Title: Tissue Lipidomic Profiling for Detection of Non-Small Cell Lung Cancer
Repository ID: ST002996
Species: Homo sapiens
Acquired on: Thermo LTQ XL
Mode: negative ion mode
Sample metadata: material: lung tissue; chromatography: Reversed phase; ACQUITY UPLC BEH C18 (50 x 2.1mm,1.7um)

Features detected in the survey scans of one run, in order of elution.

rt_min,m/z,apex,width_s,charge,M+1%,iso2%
10.04,700.5297,2.5e7,22,1,43,11
10.04,777.5642,4.6e6,36,-,-,-
10.04,932.6242,1.1e6,48,1,57,-
10.04,1092.6619,7.4e5,24,1,66,26
10.17,775.9521,5.6e5,21,-,-,-
10.19,610.5421,6.3e6,18,1,40,10
10.19,627.5324,2.1e6,19,1,45,10
10.21,772.5508,1.8e6,29,1,36,-
10.21,600.5135,1.2e6,20,1,48,36
10.26,806.5925,1.2e7,23,1,48,13
10.33,803.5689,5.6e5,27,-,-,-
10.37,803.6289,5.2e6,25,1,52,14
10.37,678.5298,1.9e6,33,1,41,-
10.39,726.5451,6.1e6,40,1,49,14
10.43,636.5579,6.5e5,25,1,48,11
10.46,832.6085,1.8e7,27,1,54,15
10.46,112.9842,5.0e6,28,-,-,-
10.46,704.5457,6.7e5,20,1,40,14
10.48,764.5565,6.8e5,25,1,41,-
10.50,855.6606,1.1e7,28,1,55,-
10.50,774.5666,5.8e5,18,-,-,-
10.54,794.5712,5.2e6,22,1,55,15
10.56,857.6667,1.9e6,27,1,22,-
10.58,829.6447,2.1e6,28,1,50,15
10.71,688.5893,7.6e5,43,1,51,13
10.73,858.6239,6.9e5,41,1,58,17
10.80,112.9842,4.9e6,15,-,-,-
10.94,609.5582,8.2e5,25,1,35,8
11.06,112.9842,5.4e6,12,-,-,-
11.12,718.5400,5.5e5,28,1,46,12
11.18,714.5451,6.3e5,28,1,46,12
11.22,612.5579,5.6e5,25,1,39,-
11.28,744.5565,2.1e7,28,1,47,13
11.28,926.6351,6.2e5,33,1,58,21
11.32,112.9842,4.8e6,15,-,-,-
11.41,842.5926,2.9e6,37,1,51,-
11.53,857.6755,8.6e5,28,-,-,-
11.53,843.6600,6.4e5,56,1,52,-
11.59,816.5771,4.7e6,33,1,50,15
11.59,770.5712,6.6e5,55,-,-,-
11.69,217.0479,1.3e6,91,1,7,-
11.69,875.6868,1.0e6,30,1,55,17
11.74,112.9842,4.4e6,15,-,-,-
11.78,778.5776,8.0e6,28,1,50,-
11.78,868.6079,6.5e5,26,1,57,-
11.88,112.9842,4.6e6,6,-,-,-
11.92,792.6133,9.4e5,31,1,51,14
11.98,112.9842,5.4e6,5,-,-,-
12.29,279.0892,1.0e6,37,1,13,-
12.32,371.1367,3.1e6,48,1,15,-
12.34,370.1404,8.5e5,45,-,-,-
12.36,112.9842,7.0e6,23,-,-,-
12.36,377.0858,1.4e6,47,-,-,-
12.38,404.1047,2.3e6,47,-,-,-
12.47,112.9842,7.1e6,21,-,-,-
12.47,455.1021,8.4e5,55,1,17,-
12.57,702.5452,1.0e6,32,1,46,-
12.63,224.8031,8.2e5,51,-,-,-
12.67,1070.6776,5.8e5,27,-,-,-
12.69,729.5643,3.0e6,56,-,-,-
12.75,728.5609,6.3e6,57,-,-,-
12.84,112.9842,7.2e6,24,-,-,-
12.94,295.0646,2.7e6,65,1,10,2
12.99,910.6400,7.3e5,22,1,49,-
13.24,706.5610,3.3e6,13,1,41,10
13.26,754.5762,2.3e6,17,1,41,19
13.26,730.5744,1.9e6,17,1,46,-
13.26,777.9634,7.1e5,24,-,-,-
13.26,906.6353,5.9e5,15,1,52,19
13.28,638.5734,4.7e6,18,1,48,10
13.28,655.5637,1.1e6,24,-,-,-
13.28,797.6521,9.3e5,26,-,-,-
13.28,834.6236,9.1e5,21,1,56,-
13.28,628.5448,8.0e5,20,1,53,46
13.30,831.6608,4.2e7,17,1,55,-
13.30,758.5924,1.2e7,15,1,48,14
13.30,776.9601,1.4e6,29,2,101,-
13.30,1016.7266,8.2e5,19,1,59,-
13.30,771.6369,8.1e5,17,1,48,-
13.30,683.5765,6.5e5,16,-,-,-
13.32,707.5948,5.2e6,16,1,50,12
13.32,680.5760,4.1e6,16,-,-,-
13.34,690.6051,3.0e7,15,1,49,13
13.34,772.5129,6.8e5,20,1,34,-
13.36,857.6769,5.7e7,28,1,55,-
13.36,664.5892,6.8e6,12,1,45,12
13.36,883.6916,3.5e6,15,1,56,19
13.36,681.5794,3.0e6,16,1,55,-
13.36,732.5769,2.1e6,14,1,44,10
13.36,830.5913,1.3e6,25,-,-,-
13.36,654.5602,9.5e5,12,-,-,-
13.36,798.6551,6.1e5,18,-,-,-
13.39,769.6235,1.0e6,10,1,50,-
13.39,752.5552,6.5e5,41,-,-,-
13.41,788.5453,6.9e6,43,1,48,14
13.41,925.6633,8.2e5,36,1,49,-
13.41,804.5838,6.4e5,21,1,55,-
13.43,816.5765,2.2e6,27,1,50,-
13.43,842.5920,1.6e6,27,1,52,-
13.43,885.5504,7.6e5,28,1,52,-
13.43,868.6077,5.8e5,36,1,66,-
13.43,742.5407,5.7e5,36,1,50,-
13.45,750.5448,2.8e6,45,-,-,-
13.45,780.5916,2.5e6,19,1,43,-
13.45,775.5499,1.3e6,31,1,65,-
13.45,716.6207,9.6e5,12,1,52,16
13.45,766.5398,8.5e5,29,1,48,28
13.45,700.5293,7.5e5,47,1,49,-
13.47,854.6732,3.7e6,9,1,52,17
13.47,798.6025,1.6e6,17,1,49,15
13.47,746.5644,5.8e5,21,1,36,-
13.47,848.6173,5.7e5,12,1,51,-
13.48,772.5864,3.3e6,10,1,45,14
13.50,859.6859,1.5e7,25,1,48,13
13.50,870.6236,8.1e6,14,1,54,16
13.50,828.6578,3.5e6,9,1,47,-
13.50,822.6024,1.9e6,9,1,50,-
13.50,751.5482,1.2e6,47,-,-,-
13.50,217.0479,9.6e5,29,-,-,-
13.50,818.5890,7.1e5,14,1,40,-
13.50,637.5892,6.4e5,10,-,-,-
13.54,191.0190,2.7e6,32,-,-,-
13.56,844.6084,3.9e7,10,1,51,15
13.56,833.6743,7.7e6,9,1,45,13
13.56,871.6921,4.4e6,11,1,62,17
13.56,640.5894,8.0e5,9,1,46,-
13.58,896.6393,2.4e6,11,1,56,18
13.58,710.6320,2.2e6,9,1,47,14
13.58,693.6236,1.4e6,11,-,-,-
13.58,894.6233,1.0e6,11,1,56,-
13.58,700.6027,6.2e5,6,1,57,39
13.59,806.6085,1.9e6,28,1,56,-
13.59,727.6214,7.0e5,9,1,40,-
13.59,778.6180,6.5e5,9,1,54,-
13.61,845.6765,2.1e7,10,1,52,17
13.63,877.7019,2.8e6,10,1,51,16
13.63,652.5892,1.2e6,8,1,50,-
13.63,922.6934,7.0e5,9,1,53,21
13.63,863.5660,6.6e5,30,1,49,23
13.63,704.6209,6.6e5,9,1,50,15
13.63,684.6157,6.3e5,10,1,49,12
13.65,678.6048,3.1e6,14,1,47,12
13.65,695.5956,7.2e5,11,1,40,-
13.65,746.5933,6.4e5,11,1,56,12
13.70,875.6866,1.8e6,9,1,59,-
13.70,832.6142,1.4e6,23,1,59,-
13.72,830.6734,5.6e5,11,-,-,-
13.74,756.5919,3.5e6,10,1,51,-
13.74,730.5761,1.5e6,10,1,49,-
13.76,1180.7955,5.8e6,8,1,66,26
13.76,112.9842,4.0e6,20,-,-,-
13.76,782.6077,2.2e6,13,1,52,19
13.76,377.0857,7.6e5,12,1,12,30
13.76,404.1046,5.6e5,9,1,14,-
13.78,842.6732,1.2e6,8,1,47,15
13.78,295.0645,1.1e6,13,1,8,-
13.78,874.7012,1.1e6,7,-,-,-
13.78,676.6259,1.1e6,8,1,50,-
13.78,650.6104,1.0e6,7,1,41,15
13.78,371.1366,5.5e5,13,-,-,-
13.80,858.6245,2.0e6,10,1,48,18
13.84,885.7072,7.5e6,9,1,58,17
13.84,709.6107,6.5e6,17,1,49,10
13.84,808.6232,1.3e6,13,1,46,24
13.84,774.5266,1.0e6,19,-,-,-
13.86,692.6211,1.1e8,11,1,48,13
13.86,760.6079,2.6e7,11,1,51,14
13.86,682.5917,8.3e6,14,1,57,36
13.88,859.6928,1.3e8,12,1,53,16
13.88,646.6140,1.9e6,9,1,37,12
13.88,1018.7424,1.2e6,12,1,58,22
13.88,731.6304,1.1e6,9,1,44,18
13.88,849.6628,9.0e5,17,-,-,-
13.89,799.6681,2.4e6,11,1,52,16
13.89,927.6788,2.0e6,17,1,57,-
13.89,620.5990,6.0e5,9,-,-,-
13.91,666.6051,3.8e7,9,1,46,12
13.91,734.5921,8.8e6,9,1,47,11
13.91,718.6363,3.8e6,9,1,53,14
13.91,656.5759,2.7e6,11,1,48,31
13.91,786.6238,1.2e6,8,1,46,11
13.91,872.6832,1.1e6,8,1,50,-
13.93,112.9841,4.3e6,11,-,-,-
13.95,771.6392,1.0e6,8,1,45,16
13.95,698.6304,6.3e5,11,1,37,12
14.00,800.6181,2.6e6,9,1,46,13
14.00,850.6327,8.4e5,9,1,43,-
14.00,898.6544,5.9e5,12,1,66,26
14.02,872.6395,1.8e7,12,1,53,16
14.02,856.6893,7.0e6,11,-,-,-
14.02,191.0190,1.6e6,13,1,9,-
14.04,695.6391,3.6e6,10,1,25,5
14.04,711.6256,7.3e5,8,1,58,-
14.06,763.6271,7.0e5,10,1,26,-
14.08,862.7090,5.3e6,10,1,30,6
14.08,669.6242,1.7e6,8,1,26,5
14.08,826.6336,9.6e5,16,1,53,-
14.10,706.6364,2.3e6,11,1,51,15
14.13,873.7080,5.9e6,9,1,53,17
14.13,780.6338,6.2e5,10,1,50,10
